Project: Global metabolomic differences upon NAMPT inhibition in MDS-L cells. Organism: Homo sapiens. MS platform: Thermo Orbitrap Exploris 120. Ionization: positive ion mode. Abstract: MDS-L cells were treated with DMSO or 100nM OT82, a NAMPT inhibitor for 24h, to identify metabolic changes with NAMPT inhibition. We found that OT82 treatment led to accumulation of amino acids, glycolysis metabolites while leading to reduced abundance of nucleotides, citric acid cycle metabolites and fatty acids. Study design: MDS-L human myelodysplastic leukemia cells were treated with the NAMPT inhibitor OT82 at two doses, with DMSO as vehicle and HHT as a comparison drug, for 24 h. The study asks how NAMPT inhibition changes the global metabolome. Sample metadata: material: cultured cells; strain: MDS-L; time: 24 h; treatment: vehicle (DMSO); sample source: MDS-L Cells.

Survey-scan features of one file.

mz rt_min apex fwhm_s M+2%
139.988 1.77 8.5e4 6 -
317.196 1.77 5.1e4 1 -
138.055 1.77 3.8e4 8 -
99.081 1.78 2.5e5 1 -
342.875 1.78 1.5e5 1 -
180.102 1.78 1.3e5 1 -
158.096 1.78 8.8e4 33 -
115.076 1.78 8.6e4 4 -
133.975 1.78 7.0e4 26 -
171.100 1.78 5.4e4 2 -
316.212 1.78 3.0e5 1 -
227.175 1.78 2.7e5 2 -
349.183 1.78 1.9e5 1 -
249.157 1.78 1.8e5 1 -
327.201 1.78 1.3e5 1 -
225.110 1.78 1.2e5 2 -
111.039 1.78 9.8e4 6 -
169.086 1.78 5.4e4 8 -
659.748 1.79 4.8e5 1 -
388.254 1.79 4.7e5 1 -
779.884 1.79 4.5e5 1 -
857.571 1.79 4.4e5 1 -
714.977 1.79 3.8e5 1 -
857.171 1.79 3.5e5 1 -
952.745 1.79 3.4e5 1 -
857.772 1.79 3.0e5 2 -
952.299 1.79 2.4e5 1 -
660.057 1.79 2.0e5 1 -
227.089 1.79 1.8e5 1 -
766.778 1.79 1.8e5 1 -
393.210 1.79 1.7e5 1 -
766.546 1.79 1.1e5 1 -
712.151 1.79 1.0e5 1 -
183.099 1.79 6.8e4 2 -
659.903 1.79 3.6e5 1 -
933.060 1.79 3.6e5 1 -
952.522 1.79 3.4e5 1 -
432.280 1.79 3.4e5 1 -
788.946 1.79 3.1e5 1 -
845.227 1.79 3.1e5 1 -
739.637 1.79 3.1e5 1 -
739.760 1.79 2.9e5 1 -
715.061 1.79 2.8e5 1 -
659.594 1.79 2.8e5 1 -
714.393 1.79 2.7e5 1 -
845.156 1.79 2.1e5 1 -
766.700 1.79 1.8e5 1 -
109.515 1.79 7.2e4 5 -
933.119 1.79 3.1e5 2 -
788.879 1.79 2.8e5 1 -
932.825 1.79 2.7e5 1 -
933.001 1.79 2.7e5 1 -
932.942 1.79 2.7e5 1 -
933.176 1.79 2.0e5 1 -
881.277 1.79 1.6e5 1 -
659.516 1.79 1.4e5 1 -
711.937 1.79 1.4e5 1 -
767.010 1.79 1.3e5 1 -
881.223 1.80 1.9e5 2 -
893.526 1.80 2.7e5 1 -
757.405 1.81 3.8e5 1 -
829.701 1.81 2.9e5 1 -
893.600 1.81 4.0e5 2 -
721.195 1.82 3.6e5 3 -
893.757 1.82 3.1e5 2 -
340.260 1.82 2.6e5 1 -
774.387 1.82 2.1e5 2 -
215.125 1.82 4.9e5 2 -
893.677 1.82 3.4e5 2 -
797.113 1.82 2.9e5 2 -
453.344 1.82 2.7e5 1 -
475.326 1.82 2.1e5 1 -
792.825 1.82 1.9e5 3 -
127.039 1.83 3.4e5 9 -
885.800 1.83 3.2e5 2 -
112.519 1.83 2.7e5 3 -
121.065 1.83 2.6e5 5 -
363.238 1.83 2.5e5 2 -
213.142 1.84 4.9e5 2 -
218.211 1.84 4.3e5 1 -
113.096 1.84 3.0e5 2 -
100.014 1.84 2.4e5 18 -
361.222 1.84 2.2e5 14 -
111.039 1.84 1.8e5 4 -
295.115 1.84 1.8e5 3 -
110.522 1.84 4.3e5 3 -
94.045 1.84 3.0e5 8 -
118.086 1.84 2.6e5 15 -
73.065 1.84 2.2e5 2 -
285.131 1.84 1.8e5 4 -
100.076 1.85 3.9e5 14 -
108.518 1.85 2.2e5 7 -
84.044 1.85 1.5e5 4 -
245.136 1.85 2.8e5 2 -
257.168 1.85 1.9e5 1 -
183.102 1.85 1.3e5 5 -
88.076 1.85 1.3e5 9 -
200.972 1.85 1.1e5 15 -
124.039 1.85 9.1e4 9 -
321.131 1.86 1.9e5 4 -
253.141 1.86 1.1e5 3 -
112.520 1.86 3.4e5 3 -
209.115 1.86 2.1e5 2 -
355.064 1.86 1.7e5 2 -
283.115 1.86 1.6e5 2 -
98.984 1.86 1.4e5 8 -
133.975 1.86 1.3e5 9 -
91.006 1.86 1.1e5 6 -
112.967 1.86 1.1e5 10 -
126.055 1.86 1.0e5 8 -
167.013 1.86 8.5e4 3 -
110.522 1.87 3.7e5 1 -
194.115 1.87 2.6e5 2 -
89.008 1.87 2.6e5 18 -
77.999 1.87 1.6e5 11 -
325.126 1.87 1.6e5 4 -
172.133 1.87 1.5e5 2 -
111.969 1.87 8.7e4 10 -
211.097 1.87 8.0e4 2 -
174.953 1.87 8.0e4 9 -
76.039 1.87 8.0e4 5 -
309.127 1.87 4.8e5 2 -
119.086 1.87 4.3e5 13 -
170.096 1.87 1.9e5 21 -
174.957 1.87 1.6e5 10 -
271.115 1.87 1.5e5 4 -
122.547 1.87 9.4e4 3 -
101.011 1.87 8.1e4 4 -
179.107 1.88 8.9e4 4 -
260.149 1.88 8.7e4 3 -
307.115 1.88 8.6e4 6 -
113.528 1.88 6.9e4 10 -
251.185 1.88 2.1e5 2 -
225.112 1.88 1.0e5 4 -
273.097 1.88 8.4e4 9 -
123.081 1.88 7.0e4 3 -
120.526 1.88 6.9e4 8 -
360.751 1.89 2.8e5 2 -
265.105 1.89 2.2e5 4 -
311.146 1.89 1.6e5 5 -
405.239 1.89 1.2e5 13 -
181.988 1.89 1.0e5 8 -
271.152 1.89 8.7e4 2 -
101.012 1.89 8.3e4 6 -
87.004 1.89 6.7e4 9 -
137.133 1.89 4.3e5 3 -
441.246 1.89 1.2e5 3 -
68.993 1.89 1.2e5 12 -
277.105 1.89 1.0e5 4 -
330.163 1.89 8.8e4 12 -
496.340 1.89 1.2e5 6 -
187.096 1.89 1.0e5 4 -
185.983 1.89 8.5e4 8 -
81.070 1.89 7.6e4 1 -
171.101 1.89 7.2e4 3 -
135.970 1.89 6.7e4 6 -
209.117 1.89 6.4e4 9 -
367.136 1.89 5.1e4 2 -
262.238 1.90 3.1e5 2 -
198.149 1.90 2.4e5 1 -
253.177 1.90 1.7e5 1 -
238.141 1.90 1.6e5 1 -
216.159 1.90 1.5e5 1 -
97.065 1.90 1.3e5 4 -
362.218 1.90 1.0e5 3 -
357.152 1.90 8.2e4 3 -
177.164 1.90 7.7e4 1 -
288.181 1.90 7.5e4 5 -
128.071 1.90 6.4e4 7 -
155.070 1.90 6.1e4 3 -
302.160 1.90 5.6e4 2 -
117.960 1.90 3.0e5 12 -
456.126 1.90 2.8e5 2 -
299.149 1.90 2.0e5 3 -
334.186 1.90 2.0e5 3 -
267.156 1.90 1.6e5 3 -
293.136 1.90 1.6e5 6 -
203.086 1.90 1.2e5 1 -
112.528 1.90 1.1e5 18 -
158.190 1.90 9.0e4 1 -
255.123 1.90 8.9e4 2 -
181.122 1.90 6.7e4 12 -
161.970 1.90 5.8e4 9 -
181.086 1.90 5.7e4 3 -
291.196 1.90 5.4e4 1 -
260.222 1.91 2.4e5 2 -
201.112 1.91 8.7e4 3 -
184.485 1.91 8.2e4 10 -
344.215 1.91 7.7e4 12 -
879.517 1.91 7.6e4 5 -
223.094 1.91 7.6e4 1 -
355.174 1.91 5.4e4 7 -
379.137 1.91 4.8e4 4 -
223.132 1.91 4.3e4 6 -
244.227 1.91 2.8e5 1 -
140.996 1.91 1.5e5 11 -
345.227 1.91 1.4e5 1 -
313.162 1.91 1.3e5 5 -
309.131 1.91 1.0e5 7 -
199.169 1.91 9.5e4 2 -
343.173 1.91 8.5e4 4 -
882.516 1.91 7.8e4 5 -
337.126 1.91 6.8e4 6 -
227.164 1.91 6.1e4 3 -
128.107 1.91 5.9e4 3 -
393.152 1.91 5.6e4 6 -
360.238 1.91 4.3e4 2 -
99.081 1.91 3.8e4 4 -
229.141 1.92 2.9e5 3 -
426.218 1.92 2.4e5 21 -
302.196 1.92 1.7e5 2 -
876.719 1.92 1.6e5 6 -
239.089 1.92 1.5e5 3 -
337.162 1.92 1.1e5 9 -
207.159 1.92 9.3e4 4 -
272.149 1.92 8.0e4 2 -
395.168 1.92 7.8e4 8 -
165.091 1.92 7.6e4 5 -
454.293 1.92 7.3e4 4 -
730.266 1.92 7.1e4 4 -
153.993 1.92 7.1e4 10 -
381.152 1.92 6.9e4 4 -
140.041 1.92 6.9e4 2 -
304.176 1.92 6.1e4 1 -
193.122 1.92 6.0e4 5 -
283.154 1.92 5.9e4 4 -
494.324 1.92 5.7e4 2 -
143.981 1.92 5.5e4 8 -
69.070 1.92 5.0e4 2 -
235.133 1.92 4.7e4 2 -
213.149 1.92 4.5e4 2 -
100.040 1.92 4.1e4 2 -
271.227 1.92 3.9e4 2 -
279.120 1.92 3.5e5 3 -
131.974 1.92 2.6e5 14 -
274.165 1.92 2.5e5 2 -
90.008 1.92 1.9e5 3 -
239.128 1.92 8.8e4 5 -
351.141 1.92 8.6e4 6 -
274.201 1.92 5.7e4 1 -
311.183 1.92 4.6e4 2 -
236.957 1.92 3.8e4 2 -
876.118 1.93 3.9e5 7 -
119.528 1.93 1.8e5 8 -
167.999 1.93 1.5e5 16 -
309.227 1.93 8.5e4 2 -
409.183 1.93 6.5e4 9 -
241.144 1.93 6.2e4 10 -
176.952 1.93 5.3e4 4 -
441.189 1.93 4.6e4 5 -
112.520 1.93 4.8e5 9 -
195.993 1.93 2.4e5 16 -
331.209 1.93 1.9e5 2 -
251.125 1.93 1.4e5 5 -
107.070 1.93 1.2e5 2 -
295.227 1.93 6.2e4 2 -
155.993 1.93 6.0e4 4 -
105.520 1.93 4.9e4 2 -
171.102 1.93 4.8e4 4 -
262.165 1.93 4.3e4 2 -
875.917 1.93 4.4e5 6 -
145.122 1.93 3.5e5 2 -
172.956 1.93 2.5e5 14 -
876.519 1.93 2.4e5 8 -
875.717 1.93 1.6e5 6 -
281.136 1.93 1.1e5 5 -
879.317 1.93 1.0e5 6 -
153.091 1.93 9.0e4 6 -
199.180 1.93 8.9e4 18 -
882.315 1.93 8.8e4 6 -
291.120 1.93 8.4e4 7 -
101.096 1.93 6.5e4 4 -
239.164 1.93 6.0e4 4 -
449.294 1.93 5.8e4 10 -
215.128 1.93 5.6e4 5 -
315.264 1.93 5.2e4 1 -
150.996 1.93 5.1e4 2 -
332.207 1.93 5.1e4 6 -
882.115 1.93 4.5e4 1 -
376.233 1.93 4.0e4 2 -
401.216 1.93 3.5e4 2 -
99.014 1.94 3.3e5 12 -
212.165 1.94 3.0e5 1 -
230.175 1.94 2.2e5 1 -
114.017 1.94 2.1e5 10 -
544.340 1.94 1.9e5 3 -
252.157 1.94 1.8e5 2 -
199.094 1.94 1.2e5 2 -
227.128 1.94 1.1e5 8 -
167.107 1.94 1.1e5 6 -
257.137 1.94 8.7e4 5 -
383.168 1.94 6.4e4 5 -
237.110 1.94 5.9e4 3 -
411.200 1.94 5.4e4 2 -
149.988 1.94 5.0e4 6 -
225.149 1.94 4.9e4 9 -
269.211 1.94 4.1e4 2 -
74.060 1.94 3.8e4 2 -
876.319 1.94 3.9e5 7 -
186.981 1.94 3.6e5 14 -
158.986 1.94 3.1e5 11 -
367.209 1.94 2.5e5 4 -
279.156 1.94 1.8e5 4 -
327.217 1.94 1.1e5 3 -
178.991 1.94 1.1e5 10 -
188.979 1.94 5.9e4 9 -
125.096 1.94 5.4e4 7 -
333.131 1.94 5.4e4 5 -
133.033 1.94 5.2e4 2 -
251.162 1.95 4.9e5 2 -
91.505 1.95 4.2e5 14 -
353.157 1.95 2.4e5 3 -
211.169 1.95 1.4e5 2 -
132.102 1.95 1.3e5 12 -
303.120 1.95 1.2e5 3 -
523.359 1.95 8.4e4 4 -
413.266 1.95 7.8e4 8 -
466.329 1.95 7.7e4 5 -
882.715 1.95 7.6e4 6 -
101.012 1.95 7.1e4 3 -
423.199 1.95 6.9e4 10 -
121.023 1.95 6.8e4 7 -
371.241 1.95 6.7e4 2 -
349.259 1.95 6.4e4 2 -
437.215 1.95 6.4e4 9 -
465.210 1.95 4.3e4 4 -
329.194 1.95 4.2e4 2 -
494.361 1.95 4.2e4 2 -
132.531 1.95 4.5e5 10 -
207.018 1.95 4.0e5 12 -
233.078 1.95 2.6e5 2 -
365.157 1.95 1.1e5 7 -
116.524 1.95 9.4e4 11 -
133.033 1.95 6.3e4 5 -
304.212 1.95 5.5e4 1 -
172.006 1.95 4.7e4 4 -
141.983 1.96 2.8e5 11 -
165.991 1.96 1.6e5 11 -
349.162 1.96 1.1e5 8 -
363.142 1.96 7.2e4 8 -
217.081 1.96 6.4e4 2 -
271.154 1.96 4.9e4 4 -
244.154 1.96 4.5e4 3 -
205.060 1.96 3.0e5 1 -
119.014 1.96 2.8e5 16 -
522.356 1.96 2.4e5 4 -
155.047 1.96 1.3e5 1 -
296.256 1.96 1.2e5 1 -
269.139 1.96 1.1e5 8 -
113.519 1.96 7.0e4 5 -
347.147 1.96 5.8e4 6 -
237.149 1.96 5.6e4 8 -
153.127 1.96 4.8e4 1 -
181.014 1.96 4.4e4 2 -
367.132 1.97 3.5e5 1 -
129.127 1.97 3.0e5 2 -
502.293 1.97 1.6e5 12 -
281.138 1.97 1.5e5 2 -
238.178 1.97 8.3e4 1 -
239.125 1.97 6.9e4 1 -
237.043 1.97 6.7e4 2 -
301.285 1.97 6.7e4 2 -
318.300 1.97 6.6e4 1 -
348.202 1.97 6.3e4 4 -
330.191 1.97 6.1e4 7 -
439.194 1.97 5.2e4 4 -
441.210 1.97 5.0e4 3 -
118.050 1.97 4.5e4 5 -
314.196 1.97 4.4e4 6 -
215.530 1.97 4.6e5 2 -
97.515 1.97 3.8e5 21 -
236.043 1.97 3.5e5 2 -
216.530 1.97 2.9e5 2 -
295.151 1.97 2.2e5 4 -
379.070 1.97 2.1e5 2 -
323.146 1.97 1.5e5 10 -
307.152 1.97 1.4e5 5 -
365.194 1.97 1.4e5 12 -
132.035 1.97 1.3e5 11 -
217.527 1.97 1.3e5 2 -
216.196 1.97 1.3e5 2 -
380.164 1.97 8.7e4 1 -
298.015 1.97 8.2e4 1 -
155.993 1.97 7.9e4 3 -
283.154 1.97 7.7e4 5 -
108.023 1.97 7.4e4 7 -
221.115 1.97 6.9e4 3 -
285.170 1.97 6.6e4 5 -
437.029 1.97 6.4e4 1 -
354.932 1.97 6.3e4 10 -
594.377 1.97 6.3e4 4 -
136.062 1.97 5.5e4 10 -
352.132 1.97 5.5e4 1 -
161.096 1.97 4.5e4 2 -
222.146 1.98 2.8e5 2 -
480.309 1.98 2.3e5 3 -
209.013 1.98 1.8e5 11 -
200.165 1.98 1.7e5 2 -
120.026 1.98 1.5e5 10 -
385.183 1.98 1.4e5 3 -
